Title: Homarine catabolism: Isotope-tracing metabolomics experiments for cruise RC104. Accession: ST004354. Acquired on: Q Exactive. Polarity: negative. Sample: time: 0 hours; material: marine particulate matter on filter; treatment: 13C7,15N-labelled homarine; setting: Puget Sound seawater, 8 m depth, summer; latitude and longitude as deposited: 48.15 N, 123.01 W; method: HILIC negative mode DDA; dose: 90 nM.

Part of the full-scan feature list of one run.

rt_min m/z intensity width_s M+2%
14.94 116.0341 1.7e4 6 -
14.95 352.8112 2.9e4 9 -
14.97 176.9317 5.3e4 36 -
14.97 94.9917 3.8e4 9 -
14.97 238.8784 3.2e4 14 -
14.97 61.0363 2.1e4 15 -
14.97 76.9967 1.7e4 4 -
14.97 160.9533 1.3e4 43 -
14.99 336.8461 2.4e4 6 -
14.99 135.0665 1.4e4 14 -
15.02 143.9778 1.6e4 12 -
15.02 69.0081 1.5e4 15 -
15.04 114.9004 1.3e4 45 -
15.06 93.0081 2.5e4 25 -
15.06 292.9135 1.4e4 25 -
15.06 135.0300 1.4e4 8 -
15.06 242.9042 1.3e4 17 -
15.06 201.0773 1.2e4 7 -
15.08 252.9209 3.7e4 30 -
15.08 90.0084 2.8e4 11 -
15.08 133.0589 1.4e4 15 -
15.08 118.0034 1.2e4 34 -
15.10 94.9917 3.8e4 10 -
15.10 160.0506 2.0e4 24 -
15.10 108.0384 1.3e4 23 -
15.13 268.8985 2.9e4 26 -
15.13 125.8979 1.3e4 16 -
15.15 212.1311 3.3e4 21 -
15.15 253.9215 1.7e4 26 -
15.17 212.2383 1.7e4 8 -
15.17 92.9743 1.4e4 41 -
15.17 164.0819 1.2e4 15 -
15.19 94.9629 3.9e4 22 -
15.22 131.0351 4.7e4 12 -
15.22 150.9584 3.4e4 26 -
15.22 308.8911 1.5e4 34 -
15.22 203.0929 1.1e4 23 -
15.24 134.9595 2.6e4 35 -
15.24 234.9226 2.3e4 23 -
15.24 254.9184 1.6e4 46 -
15.24 276.8797 1.2e4 25 -
15.26 121.0283 2.8e4 26 -
15.28 61.0361 2.8e4 17 -
15.30 61.0166 6.1e4 11 -
15.30 61.1148 4.0e4 5 -
15.30 125.8989 1.2e4 30 -
15.36 75.0074 5.2e4 17 -
15.36 211.9116 4.0e4 17 -
15.36 215.0820 1.7e4 107 -
15.41 212.0174 3.6e4 49 -
15.41 128.9668 2.7e4 43 -
15.41 314.8809 1.5e4 49 -
15.43 155.9993 2.6e4 50 -
15.43 262.9015 1.2e4 14 -
15.45 129.0545 1.7e4 36 -
15.45 240.8704 1.2e4 21 -
15.47 131.0351 4.7e4 9 -
15.47 248.9728 1.5e4 41 -
15.47 107.0367 1.3e4 14 -
15.49 211.2792 4.1e4 19 -
15.49 136.9782 1.4e4 37 -
15.52 386.0334 1.2e4 17 -
15.54 174.9402 3.3e4 49 -
15.54 117.0908 1.5e4 32 -
15.56 94.9629 4.4e4 22 -
15.56 137.9397 2.0e4 18 -
15.58 61.9980 1.7e4 24 -
15.58 206.1622 1.5e4 39 -
15.58 156.9384 1.4e4 73 -
15.58 158.0461 1.2e4 19 -
15.60 131.0351 5.9e4 13 -
15.63 61.0167 7.1e4 10 -
15.63 157.0102 1.3e4 21 -
15.63 250.9218 1.2e4 21 -
15.63 221.1539 1.1e4 14 -
15.63 256.8903 1.1e4 13 -
15.65 135.0346 1.4e4 9 -
15.65 176.0820 1.3e4 13 -
15.65 290.9220 1.2e4 12 -
15.67 61.0166 6.5e4 5 -
15.67 194.9297 3.8e4 5 -
15.67 121.0282 2.7e4 10 -
15.69 150.9583 3.9e4 21 -
15.71 140.0454 2.5e4 9 -
15.71 93.0164 2.4e4 62 -
15.71 161.0822 1.7e4 21 -
15.71 118.0034 1.7e4 20 -
15.71 191.0566 1.4e4 30 -
15.74 109.0758 1.8e4 62 -
15.75 94.0033 1.7e4 25 -
15.77 194.9692 1.3e4 36 -
15.77 94.9124 1.2e4 25 -
15.80 96.9761 4.5e4 54 -
15.82 61.0016 1.6e4 33 -
15.84 298.9030 1.2e4 13 -
15.84 271.9004 1.2e4 24 -
15.87 121.0282 2.3e4 24 -
15.89 131.0351 6.3e4 15 -
15.89 107.0366 1.6e4 24 -
15.89 90.9322 1.5e4 15 -
15.89 242.9215 1.2e4 8 -
15.91 166.0534 4.7e4 84 -
15.92 184.0620 1.3e4 18 -
15.94 61.0166 7.6e4 10 -
15.94 228.0694 1.9e4 49 -
15.96 69.0081 1.8e4 8 -
15.96 117.0194 1.5e4 37 -
15.96 118.0077 1.1e4 9 -
15.99 211.9119 4.9e4 11 -
15.99 212.2381 2.7e4 8 -
15.99 212.1239 1.4e4 20 -
15.99 114.9328 1.1e4 14 -
15.99 200.0933 1.1e4 13 -
16.01 288.9577 1.3e4 37 -
16.03 63.9912 1.6e4 25 -
16.05 262.4133 1.2e4 8 -
16.07 95.0601 1.3e4 36 -
16.07 158.9553 1.1e4 13 -
16.09 131.0350 7.6e4 13 -
16.09 61.0136 1.7e4 28 -
16.09 232.9642 1.4e4 15 -
16.09 242.4231 1.4e4 11 -
16.09 241.9227 1.4e4 41 -
16.11 212.0171 3.4e4 43 -
16.11 155.9993 3.3e4 32 -
16.11 215.9930 2.1e4 130 -
16.13 206.1622 1.2e4 116 -
16.17 314.8808 1.6e4 43 -
16.19 61.0166 6.1e4 13 -
16.19 229.9151 1.7e4 13 -
16.19 160.9532 1.4e4 63 -
16.24 211.2787 5.3e4 16 -
16.24 212.8741 5.3e4 23 -
16.24 203.0930 1.6e4 29 -
16.24 162.0774 1.5e4 8 -
16.24 254.9124 1.4e4 20 -
16.24 185.0824 1.2e4 49 -
16.26 131.0351 7.4e4 8 -
16.26 125.0344 5.4e4 14 -
16.26 212.1324 3.3e4 17 -
16.26 198.0779 2.4e4 10 -
16.26 133.0589 1.9e4 15 -
16.26 212.1226 1.9e4 64 -
16.26 264.9104 1.7e4 20 -
16.26 67.0288 1.6e4 12 -
16.26 264.4119 1.4e4 13 -
16.29 61.0360 3.0e4 19 -
16.29 121.0282 2.5e4 12 -
16.29 201.0773 1.7e4 52 -
16.29 172.0507 1.3e4 9 -
16.31 134.9852 1.3e4 12 -
16.35 134.0711 3.3e4 7 -
16.35 306.8996 1.4e4 27 -
16.35 160.9484 1.2e4 7 -
16.35 179.0565 1.2e4 26 -
16.39 133.0507 6.1e4 22 -
16.39 146.0348 3.7e4 29 -
16.39 96.9761 3.6e4 15 -
16.39 92.0322 1.8e4 33 -
16.39 135.0664 1.7e4 27 -
16.39 204.0881 1.6e4 9 -
16.39 191.0566 1.5e4 47 -
16.39 132.0191 1.4e4 29 -
16.39 135.0188 1.4e4 13 -
16.39 129.0545 1.3e4 28 -
16.41 157.0104 1.6e4 14 -
16.41 188.0569 1.5e4 65 -
16.41 249.9658 1.5e4 17 -
16.41 274.9217 1.4e4 24 -
16.41 121.0031 1.2e4 15 -
16.43 121.0281 2.4e4 14 -
16.43 184.0065 1.4e4 78 -
16.43 141.0657 1.2e4 14 -
16.45 61.0358 2.7e4 51 -
16.45 96.9104 1.4e4 33 -
16.45 340.9160 1.4e4 78 -
16.45 211.0664 1.2e4 14 -
16.45 157.9968 1.2e4 11 -
16.47 245.9134 2.0e4 23 -
16.49 228.0693 1.5e4 8 -
16.49 298.9031 1.4e4 10 -
16.49 123.7046 1.2e4 76 -
16.52 198.9553 4.4e4 171 -
16.52 212.1226 1.7e4 96 -
16.52 338.8956 1.3e4 11 -
16.52 220.9158 1.2e4 11 -
16.53 208.9491 3.5e4 70 -
16.53 84.0271 1.9e4 16 -
16.53 115.0136 1.7e4 10 -
16.53 296.8973 1.4e4 6 -
16.55 150.9583 4.1e4 14 -
16.55 235.1209 2.0e4 149 -
16.55 262.9117 1.4e4 18 -
16.55 302.9212 1.1e4 13 -
16.57 165.0183 2.6e4 20 -
16.57 80.0104 2.3e4 14 -
16.57 125.0708 1.9e4 36 -
16.57 156.0556 1.7e4 9 -
16.57 158.0713 1.7e4 24 -
16.57 274.9090 1.6e4 38 -
16.57 183.0667 1.5e4 63 -
16.57 264.4122 1.4e4 13 -
16.57 200.9529 1.3e4 56 -
16.57 122.9663 1.3e4 13 -
16.57 126.0297 1.2e4 19 -
16.57 172.0506 1.1e4 12 -
16.60 147.0665 6.0e4 27 -
16.60 90.0084 4.2e4 11 -
16.60 146.0712 3.7e4 13 -
16.60 187.0616 3.1e4 12 -
16.60 201.0773 2.0e4 23 -
16.60 204.0882 1.4e4 9 -
16.62 157.0510 7.1e4 12 -
16.62 186.0776 5.3e4 29 -
16.62 172.0618 3.2e4 13 -
16.62 173.0460 3.0e4 10 -
16.62 133.0395 3.0e4 9 -
16.62 147.0301 1.9e4 8 -
16.62 184.0620 1.7e4 7 -
16.62 146.0542 1.5e4 17 -
16.62 174.0775 1.3e4 23 -
16.62 212.3616 1.2e4 24 -
16.62 117.0445 1.2e4 18 -
16.62 205.0726 1.2e4 8 -
16.64 61.0360 3.8e4 15 -
16.64 133.0589 2.2e4 16 -
16.64 290.9221 1.6e4 50 -
16.64 212.9273 1.3e4 6 -
16.64 318.8860 1.3e4 15 -
16.64 210.0776 1.2e4 24 -
16.64 135.0346 1.1e4 19 -
16.66 98.0234 7.1e4 91 -
16.66 65.9972 5.5e4 14 -
16.66 93.0081 4.5e4 45 -
16.66 110.0428 4.1e4 6 -
16.66 96.9761 3.7e4 251 -
16.66 209.0086 3.4e4 21 -
16.66 121.0282 2.9e4 10 -
16.66 98.0346 2.6e4 15 -
16.66 84.0190 2.5e4 8 -
16.66 160.0618 2.4e4 42 -
16.66 69.0081 2.2e4 20 -
16.66 104.0241 2.1e4 24 -
16.66 96.9104 1.9e4 11 -
16.66 185.0824 1.9e4 20 -
16.66 203.9281 1.9e4 38 -
16.66 67.0288 1.8e4 24 -
16.66 137.0457 1.7e4 33 -
16.66 178.0613 1.6e4 31 -
16.66 121.0030 1.5e4 13 -
16.69 208.9491 3.7e4 11 -
16.69 212.1324 3.1e4 13 -
16.69 250.9218 1.6e4 42 -
16.69 211.7863 1.4e4 50 -
16.71 211.2788 5.4e4 19 -
16.71 256.9463 4.6e4 286 -
16.71 61.0022 2.0e4 95 -
16.71 134.9847 1.4e4 44 -
16.73 212.8740 5.5e4 18 -
16.73 190.9178 3.0e4 175 -
16.73 283.6310 1.9e4 509 -
16.74 212.2362 3.7e4 8 -
16.74 221.1539 1.4e4 28 -
16.74 117.0908 1.3e4 26 -
16.74 93.0000 1.3e4 23 -
16.74 118.0034 1.2e4 40 -
16.76 139.0501 2.9e4 18 -
16.76 157.0107 1.7e4 18 -
16.76 95.0601 1.7e4 25 -
16.76 128.0341 1.5e4 174 -
16.78 212.1308 3.5e4 37 -
16.78 198.0778 3.1e4 27 -
16.78 267.9023 2.2e4 10 -
16.78 203.0930 1.9e4 20 -
16.78 225.0886 1.5e4 10 -
16.78 212.1238 1.4e4 23 -
16.78 158.0349 1.4e4 17 -
16.78 85.0394 1.2e4 9 -
16.78 114.9850 1.2e4 89 -
16.81 265.9095 1.3e4 14 -
16.83 61.0169 4.9e4 13 -
16.83 61.9980 2.7e4 26 -
16.83 293.1757 1.5e4 132 -
16.85 143.9145 3.6e4 91 -
16.85 199.1695 1.6e4 48 -
16.85 204.0882 1.3e4 9 -
16.87 135.0664 1.8e4 30 -
16.87 280.9052 1.8e4 54 -
16.90 76.9867 2.2e4 9 -
16.90 158.0461 1.9e4 23 -
16.90 76.9967 1.7e4 52 -
16.90 165.0183 1.5e4 10 -
16.90 262.4134 1.4e4 13 -
16.90 200.9530 1.3e4 14 -
16.90 84.0441 1.3e4 25 -
16.90 141.0294 1.2e4 24 -
16.90 212.8763 1.1e4 15 -
16.91 108.0190 5.3e4 27 -
16.91 264.9427 2.1e4 7 -
16.91 298.9030 1.9e4 14 -
16.91 132.0191 1.5e4 14 -
16.91 194.9050 1.4e4 71 -
16.93 208.9491 4.5e4 68 -
16.93 271.9003 2.0e4 21 -
16.93 316.9012 2.0e4 10 -
16.93 212.0252 1.8e4 123 -
16.93 220.9440 1.6e4 26 -
16.93 126.0297 1.5e4 14 -
16.93 157.0101 1.4e4 10 -
16.93 71.0125 1.3e4 30 -
16.93 296.8975 1.2e4 17 -
16.95 61.0169 5.2e4 7 -
16.95 241.9228 3.3e4 22 -
16.95 61.9980 2.9e4 10 -
16.95 117.9274 2.4e4 17 -
16.97 122.9663 1.3e4 26 -
16.97 290.9221 1.3e4 46 -
17.00 99.9245 3.5e4 66 -
17.00 356.8937 1.8e4 113 -
17.00 215.0820 1.6e4 17 -
17.00 275.9075 1.2e4 15 -
17.02 212.2372 4.1e4 8 -
17.02 245.9134 2.3e4 23 -
17.02 317.3938 1.4e4 13 -
17.04 230.9541 1.4e4 28 -
17.07 251.9205 1.2e4 36 -
17.09 61.0166 3.5e4 11 -
17.09 304.8861 1.8e4 32 -
17.09 244.9248 1.5e4 17 -
17.09 157.0105 1.3e4 13 -
17.10 237.1239 1.5e4 10 -
17.10 322.9181 1.4e4 23 -
17.14 212.0170 3.5e4 36 -
17.14 136.9782 2.0e4 29 -
17.16 61.1150 7.4e4 15 -
17.16 61.0255 1.8e4 98 -
17.16 306.8994 1.2e4 16 -
17.16 215.0673 1.1e4 10 -
17.18 220.9158 1.8e4 19 -
17.18 92.9743 1.6e4 103 -
17.18 210.0778 1.4e4 19 -
17.18 125.0707 1.3e4 9 -
17.21 121.0282 3.0e4 13 -
17.23 121.0394 8.5e4 7 -
17.23 149.0458 6.5e4 6 -
17.23 187.0616 4.5e4 16 -
17.23 96.9104 2.9e4 13 -
17.23 117.0193 2.8e4 26 -
17.23 156.0556 2.7e4 17 -
17.23 108.0383 2.7e4 31 -
17.23 92.0322 2.3e4 42 -
17.23 132.0191 2.0e4 14 -
17.23 147.0301 1.9e4 28 -
17.23 142.0399 1.8e4 68 -
17.23 179.0565 1.7e4 19 -
17.23 204.0882 1.7e4 14 -
17.23 122.0711 1.6e4 22 -
17.23 155.0450 1.6e4 28 -
17.23 149.0539 1.5e4 20 -
17.23 157.0106 1.5e4 12 -
17.23 174.0775 1.5e4 63 -
17.23 225.0886 1.4e4 12 -
17.23 211.0664 1.4e4 25 -
17.23 172.0700 1.3e4 14 -
17.23 177.0408 1.2e4 7 -
17.23 184.0065 1.2e4 46 -
17.23 143.0351 1.1e4 9 -
17.28 61.1153 1.7e4 15 -
17.28 262.4133 1.6e4 7 -
17.29 203.9282 1.4e4 13 -
17.29 253.9023 1.3e4 8 -
17.31 61.0361 3.8e4 33 -
17.31 202.0727 3.6e4 19 -
17.31 88.0027 2.2e4 10 -
17.31 228.9331 1.3e4 13 -
17.31 108.0441 1.2e4 10 -
17.31 212.9273 1.1e4 14 -
17.33 75.0074 6.2e4 118 -
17.33 274.9445 1.8e4 54 -
17.36 150.9583 5.3e4 40 -
17.36 84.0442 1.3e4 34 -
17.36 176.0568 1.2e4 15 -
17.36 112.9979 1.2e4 52 -
17.36 137.0538 1.1e4 23 -
17.38 190.0725 2.8e4 33 -
17.38 178.0613 2.6e4 7 -
17.38 98.0346 2.5e4 15 -
17.38 237.1238 1.6e4 26 -
17.38 147.0553 1.2e4 43 -
17.38 255.0997 1.1e4 13 -
17.40 274.9089 1.8e4 43 -
17.43 61.0170 8.0e4 8 -
17.43 61.0166 7.3e4 21 -
17.43 211.9118 4.8e4 8 -
17.43 94.9629 4.7e4 120 -
17.43 121.0282 2.4e4 11 -
17.43 264.4119 1.7e4 25 -
17.43 340.9161 1.6e4 8 -
17.43 212.0254 1.5e4 53 -
17.45 228.0694 1.7e4 102 -
